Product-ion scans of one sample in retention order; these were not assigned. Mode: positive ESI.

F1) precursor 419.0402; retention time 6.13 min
high [over 30%]: 123.114, 133.100, 139.116, 156.034, 282.900, 285.107, 298.292, 333.236, 341.258, 416.309
mid [10 to 30%]: 321.215, 359.146, 417.256

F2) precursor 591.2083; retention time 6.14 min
high [over 30%]: 165.054, 197.099, 250.015, 296.987, 315.155, 357.144, 365.008, 365.149, 387.137, 389.243, 441.960, 453.028, 461.121, 501.331, 588.410, 589.231, 589.371, 589.419
mid [10 to 30%]: 220.935, 267.089, 554.865

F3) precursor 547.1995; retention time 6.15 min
high [over 30%]: 149.061, 216.093, 235.871, 237.037, 371.160, 372.169, 389.856, 393.133, 399.062, 445.322, 453.927, 464.208, 480.297, 488.154, 489.294, 489.342, 531.103, 544.781
mid [10 to 30%]: 401.256, 512.004, 543.202
low [up to 10%]: 426.672

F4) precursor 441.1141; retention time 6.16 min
high [over 30%]: 174.133, 186.087, 211.119, 277.020, 281.176, 283.262, 297.272, 304.297, 353.170, 357.146, 365.123, 371.160, 372.185, 374.161, 382.231, 438.248
mid [10 to 30%]: 371.994, 373.161, 379.167

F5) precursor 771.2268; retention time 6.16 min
high [over 30%]: 129.994, 134.985, 135.008, 171.058, 172.979, 187.839, 214.115, 231.108, 272.921, 314.911, 326.897, 326.926, 333.239, 371.169, 372.167, 387.126, 419.194, 420.189, 437.253, 456.131, 487.882, 493.773, 600.137, 610.793, 611.364, 705.319, 722.405, 767.663

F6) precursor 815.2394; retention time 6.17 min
high [over 30%]: 132.990, 164.931, 188.060, 226.952, 243.093, 315.172, 355.077, 356.424, 357.345, 371.164, 410.136, 430.285, 449.152, 460.114, 462.858, 466.385, 513.104, 551.411, 561.104, 611.143, 688.010, 706.329, 720.330, 731.306, 737.509, 751.285, 771.263, 792.578

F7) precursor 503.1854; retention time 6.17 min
high [over 30%]: 115.083, 156.943, 205.106, 218.078, 224.983, 231.087, 250.169, 251.828, 278.197, 293.967, 316.028, 321.037, 322.050, 335.153, 367.145, 371.170, 383.162, 385.132, 401.171, 419.181, 437.214, 440.163, 445.150, 447.303, 451.158, 457.990, 463.158, 467.310

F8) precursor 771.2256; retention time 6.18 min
high [over 30%]: 158.962, 247.952, 274.142, 294.226, 300.069, 357.146, 362.936, 366.131, 371.172, 371.229, 373.118, 373.181, 437.199, 438.215, 449.275, 460.861, 470.266, 479.269, 485.761, 500.830, 507.291, 523.152, 561.152, 599.752, 607.036, 649.241, 685.371, 705.303

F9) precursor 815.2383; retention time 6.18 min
high [over 30%]: 128.952, 133.982, 135.006, 151.974, 155.066, 156.077, 266.956, 271.161, 310.186, 357.139, 371.165, 380.948, 381.072, 406.155, 419.226, 437.111, 439.132, 439.161, 454.916, 515.121, 557.090, 619.551, 633.004, 652.043, 707.991, 729.422, 812.986, 813.514

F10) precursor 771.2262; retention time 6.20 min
high [over 30%]: 98.126, 135.004, 177.110, 192.977, 200.104, 216.101, 239.119, 259.103, 275.141, 282.921, 283.262, 287.140, 315.179, 371.156, 371.161, 385.182, 446.961, 463.218, 497.539, 501.074, 515.460, 551.313, 637.382, 685.374, 686.367, 727.409, 769.472, 769.533

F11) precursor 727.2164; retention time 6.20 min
high [over 30%]: 142.054, 171.055, 174.048, 183.096, 199.081, 215.090, 230.120, 257.140, 259.103, 271.165, 280.909, 282.054, 283.936, 303.152, 315.147, 317.303, 330.245, 333.875, 371.159, 391.209, 435.199, 439.407, 503.550, 621.206, 627.547, 641.285, 641.343, 712.430

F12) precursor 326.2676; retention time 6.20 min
high [over 30%]: 107.014, 145.013, 147.043, 162.063, 168.883, 184.200, 186.219, 218.934, 250.002, 268.112

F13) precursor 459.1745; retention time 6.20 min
high [over 30%]: 101.006, 107.967, 162.055, 203.885, 233.121, 282.921, 288.113, 290.011, 300.307, 316.980, 363.068, 371.003, 371.163, 371.659, 373.176, 375.274, 379.302, 385.362, 389.208, 428.227, 433.221, 435.153
mid [10 to 30%]: 391.091, 439.816
low [up to 10%]: 200.853

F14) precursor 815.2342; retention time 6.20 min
high [over 30%]: 226.963, 275.884, 291.226, 345.159, 372.169, 399.179, 431.826, 464.187, 483.815, 507.138, 512.977, 515.853, 523.266, 539.183, 610.031, 612.698, 627.118, 633.820, 634.020, 657.813, 675.687, 712.015, 730.396, 733.245, 742.132, 757.243, 771.063, 775.862

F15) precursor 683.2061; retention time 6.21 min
high [over 30%]: 127.036, 200.106, 202.000, 215.090, 216.104, 227.116, 229.100, 230.105, 243.133, 274.227, 315.186, 331.179, 353.200, 364.150, 371.180, 396.054, 406.275, 420.266, 453.266, 491.524, 495.902, 511.374, 553.825, 576.669, 597.333, 598.324, 637.015, 679.467

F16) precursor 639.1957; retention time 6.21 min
high [over 30%]: 111.041, 155.067, 199.088, 227.128, 256.065, 288.911, 347.860, 357.135, 362.840, 365.187, 371.106, 373.187, 375.205, 380.361, 388.933, 391.229, 464.002, 469.114, 490.100, 519.040, 530.080, 553.300, 555.283, 558.105, 567.315, 570.131, 606.399, 635.670

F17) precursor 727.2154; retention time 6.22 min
high [over 30%]: 111.045, 118.109, 139.077, 142.066, 155.074, 170.097, 171.076, 183.093, 186.087, 193.008, 199.092, 216.169, 227.126, 228.141, 244.140, 246.128, 271.160, 281.076, 347.157, 371.162, 375.199, 376.142, 396.229, 399.180, 479.239, 488.348, 641.342, 655.397

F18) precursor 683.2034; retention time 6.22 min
high [over 30%]: 107.969, 112.048, 130.028, 169.088, 185.083, 200.101, 216.090, 217.106, 227.135, 228.808, 229.105, 243.121, 331.171, 345.226, 371.171, 391.199, 419.936, 471.112, 531.044, 553.704, 586.476, 597.324, 597.492, 598.317, 599.323, 656.753, 679.584, 679.880

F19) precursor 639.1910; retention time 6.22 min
high [over 30%]: 141.058, 153.188, 156.074, 169.095, 171.059, 184.099, 186.087, 214.122, 233.909, 259.158, 264.080, 274.106, 287.139, 301.152, 335.106, 347.167, 352.890, 371.159, 399.230, 420.205, 438.252, 502.122, 553.307, 567.345, 568.317, 586.394, 608.391, 611.128

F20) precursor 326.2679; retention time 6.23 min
high [over 30%]: 95.089, 121.071, 143.005, 158.185, 184.207, 186.220, 284.134
low [up to 10%]: 257.050

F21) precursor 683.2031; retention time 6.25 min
high [over 30%]: 133.069, 139.075, 142.057, 155.067, 171.060, 181.216, 184.101, 199.094, 200.005, 204.079, 243.119, 262.095, 271.150, 303.151, 347.186, 401.173, 401.233, 419.221, 423.189, 463.232, 481.263, 495.496, 549.164, 557.350, 562.327, 597.326, 605.224, 661.173

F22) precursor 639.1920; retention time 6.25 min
high [over 30%]: 155.069, 173.021, 185.076, 186.079, 186.098, 199.088, 214.116, 244.130, 253.756, 272.169, 283.219, 287.153, 295.197, 315.177, 331.190, 347.155, 361.188, 362.187, 365.272, 376.194, 394.216, 443.175, 477.045, 513.262, 553.301, 554.304, 567.313, 577.115

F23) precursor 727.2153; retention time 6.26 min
high [over 30%]: 242.920, 252.027, 265.158, 271.890, 301.131, 303.153, 304.860, 336.993, 347.160, 351.266, 367.100, 371.195, 372.166, 405.146, 409.218, 487.101, 504.499, 559.080, 583.867, 612.488, 620.434, 639.415, 640.412, 641.385, 659.000, 723.893, 724.474, 725.528

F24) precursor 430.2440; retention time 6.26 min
high [over 30%]: 311.293, 312.296
mid [10 to 30%]: 95.081, 157.123, 176.034, 181.023, 309.051, 314.308, 320.798
low [up to 10%]: 112.848, 165.093, 217.224, 238.111, 248.175, 310.302, 311.348, 311.787, 313.287, 324.319, 325.340, 325.869, 343.214, 369.120, 373.046, 380.739, 403.205, 427.306, 428.215

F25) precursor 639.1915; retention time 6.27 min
high [over 30%]: 111.043, 127.035, 130.114, 141.058, 155.058, 156.073, 158.142, 171.061, 186.091, 186.223, 199.095, 215.096, 234.287, 235.034, 244.131, 301.144, 319.164, 347.170, 361.249, 365.135, 409.987, 475.373, 496.843, 514.300, 547.167, 553.303, 570.408, 634.929

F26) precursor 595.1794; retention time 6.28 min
high [over 30%]: 112.052, 127.038, 171.066, 188.066, 232.084, 331.176, 347.174, 509.271, 510.286
mid [10 to 30%]: 111.039, 125.056, 141.052, 142.059, 155.066, 156.075, 178.119, 199.021, 243.121, 258.118, 259.119, 262.091, 309.199, 322.926, 371.207, 391.249, 506.835, 507.157, 574.093

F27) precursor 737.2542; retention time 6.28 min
high [over 30%]: 218.072, 220.930, 235.905, 288.922, 302.148, 338.134, 341.270, 347.048, 393.177, 406.208, 416.806, 431.922, 448.133, 465.071, 467.271, 508.889, 511.861, 529.981, 543.050, 551.309, 553.901, 569.348, 571.302, 586.062, 659.904, 675.073, 695.045, 735.441

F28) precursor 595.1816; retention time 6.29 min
high [over 30%]: 111.039, 112.052, 142.061, 155.069, 156.076, 170.090, 171.062, 199.096, 200.104, 214.119, 215.087, 230.118, 243.120, 260.126, 301.142, 303.144, 375.199, 469.249, 509.269, 510.277, 527.791, 540.594, 552.379
mid [10 to 30%]: 127.034, 262.097, 331.172, 385.174, 482.135

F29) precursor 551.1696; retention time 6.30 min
high [over 30%]: 111.045, 156.074, 166.838, 171.065, 183.101, 199.101, 218.143, 260.116, 287.146, 288.150, 303.146, 307.224, 309.184, 365.199, 371.164, 427.215, 448.903, 457.287, 463.270, 463.831, 465.247, 466.245, 493.291, 507.582, 515.383, 523.803, 548.401
mid [10 to 30%]: 150.115

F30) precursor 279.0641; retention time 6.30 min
high [over 30%]: 149.023
mid [10 to 30%]: 121.030, 150.028
low [up to 10%]: 114.987, 133.064, 133.101, 139.008, 144.185, 147.894, 148.968, 173.047, 207.089, 207.127, 224.139, 232.089

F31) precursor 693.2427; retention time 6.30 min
high [over 30%]: 113.990, 133.981, 301.135, 331.005, 413.279, 437.265, 525.285, 640.189, 683.246
mid [10 to 30%]: 191.091, 197.955, 239.073, 240.132, 291.175, 295.121, 324.376, 331.712, 363.205, 419.190, 420.184, 437.182, 456.292, 481.257, 482.756, 505.186, 530.906, 591.741, 691.208

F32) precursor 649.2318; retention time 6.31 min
high [over 30%]: 128.948, 131.049, 177.110, 226.946, 231.099, 243.941, 274.208, 274.940, 302.151, 303.235, 343.003, 355.204, 356.909, 357.157, 371.162, 372.179, 373.153, 451.310, 481.271, 481.847, 497.774, 561.166, 586.808, 598.076, 623.719, 637.081, 641.635, 643.623

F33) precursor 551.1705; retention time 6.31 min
high [over 30%]: 111.043, 127.035, 156.073, 171.058, 287.145, 465.246
mid [10 to 30%]: 142.057, 169.992, 170.036, 184.815, 185.075, 186.088, 188.061, 199.096, 215.089, 218.946, 243.128, 254.113, 256.192, 271.152, 304.161, 331.171, 332.030, 425.204, 425.243, 442.692, 487.930, 503.135

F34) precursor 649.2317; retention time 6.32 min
high [over 30%]: 175.941, 210.904, 216.959, 226.948, 243.934, 250.179, 262.861, 296.004, 301.121, 321.211, 327.221, 332.872, 371.155, 380.307, 385.713, 403.324, 434.186, 443.199, 477.770, 477.901, 481.276, 544.552, 549.356, 566.515, 636.257, 636.920, 645.214, 649.224

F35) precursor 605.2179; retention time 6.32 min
high [over 30%]: 158.957, 181.076, 279.197, 305.255, 310.238, 331.168, 342.944, 343.132, 346.844, 349.082, 353.132, 367.187, 371.167, 372.169, 381.169, 421.335, 437.222, 438.231, 439.240, 446.061, 498.400, 517.450, 533.081, 560.901, 569.285, 576.010, 603.427, 605.223

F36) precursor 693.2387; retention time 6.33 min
high [over 30%]: 184.888, 220.938, 232.095, 239.083, 247.131, 287.826, 301.140, 349.209, 354.188, 360.902, 371.171, 403.244, 405.156, 407.162, 413.273, 419.186, 457.134, 487.222, 578.190, 665.087, 675.025, 691.438
mid [10 to 30%]: 353.933, 356.214, 371.850, 373.141, 400.152, 401.854

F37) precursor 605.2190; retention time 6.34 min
high [over 30%]: 241.083, 243.121, 275.088, 301.156, 311.227, 315.186, 325.222, 335.128, 367.210, 372.400, 377.348, 386.875, 398.367, 403.168, 404.036, 416.740, 427.354, 435.797, 446.217, 472.725, 482.507, 489.831, 491.043, 507.255, 534.148, 603.341, 603.423, 603.608

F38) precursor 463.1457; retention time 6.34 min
high [over 30%]: 120.044, 140.088, 156.069, 173.128, 175.939, 186.085, 198.962, 243.130, 244.199, 248.112, 263.265, 269.162, 278.094, 301.125, 337.160, 338.111, 338.166, 364.853, 365.141, 377.198, 378.179, 379.202, 383.177, 391.197, 415.169, 424.278, 438.223, 461.181

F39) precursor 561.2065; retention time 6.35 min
high [over 30%]: 107.970, 112.044, 118.122, 133.082, 182.082, 220.938, 224.040, 270.277, 288.908, 289.144, 290.110, 292.232, 371.076, 371.164, 372.738, 373.903, 393.203, 393.350, 394.226, 395.187, 419.300, 469.929, 474.678, 487.781, 520.856, 539.493, 540.446, 558.538

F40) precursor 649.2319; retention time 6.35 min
high [over 30%]: 128.954, 194.113, 220.991, 225.168, 229.742, 335.135, 348.206, 354.166, 371.165, 372.162, 391.201, 419.185, 471.315, 512.063, 534.093, 543.072, 589.284
mid [10 to 30%]: 315.190, 347.771, 363.038, 423.893, 438.285, 511.100, 547.348, 565.128, 566.132, 595.285, 616.280

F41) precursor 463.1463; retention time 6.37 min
high [over 30%]: 106.979, 111.047, 120.033, 133.066, 135.004, 153.023, 156.075, 171.063, 202.037, 204.002, 209.111, 215.087, 217.100, 219.049, 222.973, 264.151, 328.937, 333.760, 337.160, 368.928, 377.193, 378.199, 379.726, 383.162, 401.158, 429.481, 446.230, 457.160

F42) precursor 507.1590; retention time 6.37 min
high [over 30%]: 112.052, 156.074, 161.109, 172.976, 176.021, 188.987, 192.069, 200.104, 207.035, 215.099, 220.043, 234.019, 243.112, 264.112, 272.974, 282.014, 288.151, 301.132, 329.967, 364.211, 371.168, 372.189, 376.745, 419.179, 429.311, 444.159, 461.785, 505.334

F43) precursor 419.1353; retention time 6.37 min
high [over 30%]: 116.067, 140.062, 141.053, 142.064, 144.037, 181.103, 223.091, 270.254, 290.202, 291.910, 293.131, 293.919, 308.163, 324.147, 330.408, 333.174, 341.910, 371.786, 377.363, 380.179, 408.215, 409.121, 416.371
mid [10 to 30%]: 196.829, 292.124, 375.660, 414.322

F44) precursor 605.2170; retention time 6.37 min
high [over 30%]: 107.051, 123.037, 172.064, 178.081, 199.924, 216.919, 222.177, 226.958, 299.170, 310.317, 315.192, 316.195, 317.108, 334.112, 335.052, 371.141, 402.194, 421.275, 444.164, 451.844, 475.334, 603.418, 603.453, 603.658
mid [10 to 30%]: 331.252, 364.944, 445.268, 559.428

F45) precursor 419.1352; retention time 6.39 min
high [over 30%]: 169.018, 171.063, 199.094, 207.047, 222.150, 224.160, 228.213, 241.093, 258.201, 279.989, 292.879, 293.132, 329.205, 333.156, 334.156, 361.220, 364.120, 378.168, 410.684, 413.492, 417.257, 417.318
mid [10 to 30%]: 140.958

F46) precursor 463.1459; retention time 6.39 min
high [over 30%]: 111.041, 127.038, 145.011, 146.933, 147.070, 188.014, 192.011, 193.166, 207.029, 273.013, 286.983, 301.128, 310.368, 336.025, 336.175, 365.140, 371.080, 383.154, 385.292, 395.279, 405.185, 419.443, 421.160, 437.182, 437.890, 456.530, 458.203, 461.319

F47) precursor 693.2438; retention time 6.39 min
high [over 30%]: 162.941, 228.935, 311.200, 355.332, 362.238, 371.156, 377.878, 388.125, 392.750, 419.247, 426.117, 429.113, 441.697, 447.442, 475.104, 505.129, 512.117, 514.548, 529.825, 546.701, 565.124, 602.363, 605.297, 622.885, 649.459, 650.575, 659.019, 691.418

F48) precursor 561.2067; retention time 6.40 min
high [over 30%]: 111.922, 218.925, 230.111, 242.982, 253.990, 259.007, 261.113, 286.137, 288.932, 289.917, 297.266, 327.866, 332.931, 345.056, 345.315, 371.145, 373.903, 389.177, 393.872, 422.874, 445.108, 497.140, 498.326, 510.290, 516.998, 518.905, 525.322
mid [10 to 30%]: 335.412

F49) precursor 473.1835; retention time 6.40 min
high [over 30%]: 114.043, 138.952, 177.996, 200.061, 248.162, 260.775, 296.193, 305.141, 306.171, 307.175, 312.345, 328.367, 347.400, 349.180, 367.180, 368.191, 371.153, 377.653, 378.392, 386.089, 386.191, 397.196, 420.756, 438.536, 458.233, 461.900, 467.529, 471.549

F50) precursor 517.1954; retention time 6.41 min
high [over 30%]: 110.057, 128.954, 132.917, 149.017, 207.026, 304.866, 315.144, 315.190, 327.178, 356.894, 361.231, 372.158, 373.172, 418.363, 457.330, 474.817, 479.281, 495.242, 508.888, 514.326, 514.412
mid [10 to 30%]: 319.188, 381.111, 385.170, 482.992

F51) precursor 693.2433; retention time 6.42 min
high [over 30%]: 135.000, 226.966, 230.990, 239.876, 248.165, 311.297, 337.091, 371.170, 385.201, 401.244, 412.186, 439.152, 563.336, 573.820, 618.109, 691.490
mid [10 to 30%]: 162.938, 184.099, 254.831, 354.889, 387.122, 389.055, 439.211, 456.151, 502.220, 532.236, 591.838, 671.292

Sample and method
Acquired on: maXis
Preparation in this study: Compounds diluted from 10 mM DMSO stock into methanol to 10 µM; Kinetex C18 column, 7 min water-acetonitrile gradient with 0.1% formic acid, Bruker maXis qTOF, positive ESI, data-dependent MS/MS.
Run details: run type: standard; extract: methanol; method: Bruker maXis qTOF, C18, positive ESI, data-dependent MS/MS; material: 8,8-Dimethyl-10H-pyrano[2,3-f]chromen-2,9-dione
Study: Pretwick Phytochemical Library (NIH)
